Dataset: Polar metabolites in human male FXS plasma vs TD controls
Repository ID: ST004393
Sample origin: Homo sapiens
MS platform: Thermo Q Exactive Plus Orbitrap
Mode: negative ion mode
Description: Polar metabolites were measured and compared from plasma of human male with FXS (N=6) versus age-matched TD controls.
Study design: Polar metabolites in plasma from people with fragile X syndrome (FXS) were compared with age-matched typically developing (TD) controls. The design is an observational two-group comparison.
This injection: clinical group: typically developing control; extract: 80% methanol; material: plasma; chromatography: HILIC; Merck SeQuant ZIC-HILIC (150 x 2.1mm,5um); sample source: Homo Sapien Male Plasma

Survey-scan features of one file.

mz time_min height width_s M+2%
223.134 1.96 1.5e5 6 -
308.840 1.96 1.2e5 4 -
389.270 1.97 3.9e5 13 -
411.312 1.97 2.5e5 14 -
451.307 1.97 2.2e5 20 -
423.312 1.97 2.0e5 14 -
698.487 1.97 2.0e5 18 -
447.313 1.97 1.7e5 13 -
395.317 1.97 1.6e5 14 -
525.380 1.97 1.1e5 16 -
303.225 1.97 9.3e4 6 -
265.218 1.97 8.4e4 9 -
241.072 1.98 4.4e5 10 -
193.090 1.98 3.8e5 9 -
213.186 1.98 3.7e5 11 -
352.086 1.98 2.7e5 8 -
841.545 1.98 1.9e5 7 -
418.305 1.98 1.4e5 11 -
387.254 1.98 9.8e4 16 -
281.140 1.98 9.5e4 6 -
299.223 1.98 9.4e4 4 -
254.623 1.99 7.2e5 10 -
407.280 1.99 3.6e5 13 -
477.322 1.99 3.3e5 14 -
433.296 1.99 2.7e5 15 -
244.138 1.99 1.8e5 6 -
420.320 1.99 1.7e5 13 -
239.085 1.99 1.1e5 9 -
345.280 1.99 9.6e4 11 -
463.307 1.99 9.1e4 10 -
487.328 1.99 9.0e4 9 -
610.477 1.99 8.7e4 10 -
477.162 1.99 8.4e4 6 -
503.339 1.99 8.3e4 7 -
269.140 2.01 5.1e5 9 -
209.118 2.01 2.5e5 9 -
200.173 2.01 2.4e5 7 -
227.120 2.01 2.2e5 9 -
252.173 2.01 2.0e5 17 -
245.067 2.01 2.0e5 10 -
231.033 2.01 1.8e5 6 -
234.064 2.01 1.7e5 5 -
328.162 2.01 1.7e5 6 -
319.264 2.01 1.6e5 13 -
479.338 2.01 7.5e5 14 -
392.289 2.01 3.0e5 14 -
363.254 2.01 2.4e5 13 -
415.322 2.01 2.3e5 11 -
405.265 2.01 1.9e5 14 -
508.372 2.01 1.8e5 16 -
512.269 2.01 1.8e5 13 -
367.286 2.01 1.8e5 10 -
377.270 2.01 1.4e5 17 -
243.033 2.01 1.3e5 7 -
397.223 2.01 1.1e5 6 -
510.253 2.01 1.0e5 9 -
588.440 2.01 9.7e4 13 -
587.432 2.01 9.2e4 9 -
403.285 2.01 7.3e4 10 -
182.130 2.03 5.3e5 21 -
761.546 2.03 2.5e5 11 -
211.134 2.03 1.9e5 6 -
185.154 2.03 1.9e5 7 -
256.101 2.03 1.5e5 7 -
239.667 2.03 1.3e5 4 -
226.659 2.03 1.1e5 11 -
240.144 2.03 9.5e4 7 -
497.349 2.04 1.3e5 13 -
506.357 2.04 1.1e5 11 -
415.285 2.04 7.3e4 9 -
456.342 2.04 7.0e4 6 -
133.051 2.06 8.5e5 28 -
193.123 2.06 5.1e5 10 -
429.301 2.06 4.1e5 10 -
279.018 2.06 3.4e5 7 -
185.117 2.06 2.9e5 13 -
157.086 2.06 2.1e5 14 -
187.133 2.06 1.9e5 7 -
616.472 2.06 3.2e5 21 -
475.328 2.06 2.5e5 10 -
615.460 2.06 1.3e5 9 -
642.487 2.06 1.2e5 17 -
620.292 2.06 1.1e5 9 -
521.348 2.06 9.0e4 17 -
605.443 2.06 8.5e4 13 -
493.317 2.06 7.7e4 9 -
383.280 2.06 7.0e4 9 -
364.258 2.06 6.7e4 6 -
763.562 2.08 3.7e5 20 -
226.157 2.08 3.6e5 13 -
253.145 2.08 2.1e5 9 -
94.003 2.08 2.0e5 7 -
341.270 2.08 1.4e5 13 -
614.456 2.08 2.0e5 14 -
599.321 2.08 1.2e5 10 -
597.305 2.08 8.5e4 6 -
349.167 2.08 8.4e4 11 -
381.265 2.08 7.4e4 7 -
327.254 2.08 7.1e4 9 -
503.322 2.08 6.7e4 9 -
524.279 2.10 8.1e5 10 -
169.122 2.10 7.3e5 11 -
500.279 2.10 6.4e5 10 -
619.289 2.10 2.7e5 11 -
339.254 2.10 2.5e5 13 -
464.315 2.10 1.8e5 13 -
507.224 2.10 1.6e5 9 -
351.254 2.10 1.5e5 18 -
148.014 2.10 1.4e5 6 -
149.096 2.10 1.3e5 7 -
379.286 2.10 1.0e5 14 -
229.017 2.10 8.9e4 6 -
499.292 2.11 2.0e5 10 -
353.270 2.11 1.4e5 13 -
595.289 2.11 1.4e5 9 -
329.233 2.11 8.5e4 14 -
433.281 2.11 7.0e4 7 -
623.453 2.11 6.7e4 9 -
131.035 2.13 7.7e5 6 -
167.107 2.13 4.3e5 13 -
165.040 2.13 4.2e5 13 -
135.066 2.13 2.7e5 9 -
160.062 2.13 2.0e5 6 -
175.123 2.13 1.6e5 16 -
481.314 2.13 1.5e5 16 -
191.093 2.13 1.5e5 9 -
127.050 2.13 1.5e5 14 -
148.062 2.13 1.2e5 6 -
299.639 2.13 1.2e5 9 -
223.007 2.13 9.4e4 5 -
628.326 2.13 4.3e5 10 -
498.291 2.13 3.6e5 9 -
478.295 2.13 3.3e5 11 -
501.282 2.13 1.8e5 11 -
606.342 2.13 1.7e5 11 -
436.283 2.13 1.5e5 10 -
337.239 2.13 1.4e5 20 -
481.236 2.13 1.4e5 13 -
542.326 2.13 1.2e5 10 -
457.317 2.13 7.4e4 10 -
630.342 2.13 7.0e4 9 -
379.249 2.13 6.8e4 6 -
225.069 2.15 6.6e5 10 -
385.169 2.15 5.2e5 10 -
387.185 2.15 2.7e5 10 -
498.263 2.15 1.4e5 11 -
192.087 2.15 1.2e5 11 -
287.612 2.15 1.2e5 7 -
570.342 2.16 5.9e5 10 -
452.278 2.16 5.7e5 10 -
463.284 2.16 3.1e5 13 -
342.240 2.16 2.4e5 7 -
522.357 2.16 2.2e5 16 -
520.342 2.16 1.9e5 13 -
568.362 2.16 1.7e5 11 -
225.561 2.16 1.6e5 10 -
497.275 2.16 1.2e5 9 -
508.342 2.16 1.1e5 10 -
455.220 2.16 9.7e4 11 -
483.252 2.16 8.6e4 11 -
234.113 2.16 7.4e4 7 -
496.281 2.16 7.4e4 11 -
490.295 2.16 7.4e4 10 -
221.081 2.16 7.3e4 7 -
600.286 2.16 7.1e4 6 -
457.236 2.17 3.4e5 13 -
314.644 2.17 6.9e4 9 -
170.996 2.17 6.7e4 6 -
602.311 2.18 3.4e5 10 -
461.268 2.18 2.8e5 11 -
564.331 2.18 1.3e5 13 -
492.310 2.18 1.2e5 13 -
329.176 2.18 1.0e5 20 -
578.310 2.18 9.5e4 11 -
566.347 2.18 9.5e4 10 -
361.182 2.18 9.3e4 10 -
393.241 2.18 9.1e4 9 -
506.326 2.18 7.9e4 9 -
225.059 2.20 7.1e5 11 -
480.310 2.20 5.7e5 13 -
152.995 2.20 4.9e5 11 -
464.278 2.20 4.4e5 11 -
78.958 2.20 4.3e5 11 -
518.326 2.20 4.3e5 11 -
605.330 2.20 3.7e5 10 -
180.019 2.20 2.8e5 7 -
423.252 2.20 2.1e5 10 -
550.316 2.20 1.6e5 11 -
167.037 2.20 1.5e5 7 -
163.075 2.20 1.5e5 14 -
504.310 2.20 1.3e5 10 -
488.279 2.20 1.3e5 11 -
419.257 2.20 1.2e5 20 -
166.017 2.20 1.1e5 17 -
137.940 2.20 1.0e5 6 -
273.135 2.20 9.5e4 14 -
325.239 2.20 8.4e4 17 -
492.250 2.20 7.8e4 10 -
459.252 2.20 6.0e5 11 -
540.331 2.20 5.1e5 10 -
